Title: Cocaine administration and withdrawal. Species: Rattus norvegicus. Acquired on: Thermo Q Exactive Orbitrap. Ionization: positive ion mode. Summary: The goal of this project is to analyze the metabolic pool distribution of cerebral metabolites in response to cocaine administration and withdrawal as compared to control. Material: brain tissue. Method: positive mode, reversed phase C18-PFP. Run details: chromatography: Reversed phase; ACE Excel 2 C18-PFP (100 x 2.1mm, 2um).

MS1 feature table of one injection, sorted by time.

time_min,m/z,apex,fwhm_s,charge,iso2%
3.18,720.1,4.8e5,3,-,-
3.18,960.2,2.0e5,3,1,-
3.18,959.4,1.5e5,3,-,-
3.19,769.5,1.8e5,4,-,-
3.20,520.3,3.9e5,2,1,-
3.20,721.3,2.6e5,2,-,-
3.21,722.0,6.8e5,2,-,-
3.21,901.7,4.1e5,2,-,-
3.21,601.8,2.5e5,2,1,-
3.22,902.2,4.9e5,3,-,-
3.22,763.0,3.1e5,3,-,-
3.23,236.0,4.0e5,2,1,4
3.23,762.7,1.5e5,2,-,-
3.24,898.9,3.2e5,2,-,-
3.24,898.2,3.2e5,3,-,-
3.24,719.3,6.1e5,3,-,-
3.24,102.2,3.4e5,104,-,-
3.24,599.4,1.8e5,3,-,-
3.25,718.9,4.8e5,3,-,-
3.25,790.8,3.5e5,5,-,-
3.26,791.1,6.7e5,3,-,-
3.26,633.3,4.2e5,2,-,-
3.26,994.6,1.6e5,2,1,17
3.29,741.1,4.2e5,2,1,8
3.29,192.2,2.8e5,2,1,-
3.30,564.3,2.8e5,2,1,-
3.31,798.3,7.9e5,2,-,-
3.31,638.9,5.4e5,2,-,-
3.31,95.7,1.9e5,23,-,-
3.33,753.1,2.2e5,4,1,-
3.33,753.6,1.5e5,5,1,-
3.33,752.8,1.5e5,4,-,-
3.34,794.8,7.2e5,2,-,-
3.34,635.9,3.8e5,2,-,-
3.35,151.2,1.9e6,2,1,3
3.35,150.2,2.0e5,3,-,-
3.39,837.6,2.2e5,2,-,-
3.39,608.4,2.2e5,2,1,12
3.39,756.9,2.1e5,2,1,-
3.40,96.0,4.0e5,5,-,-
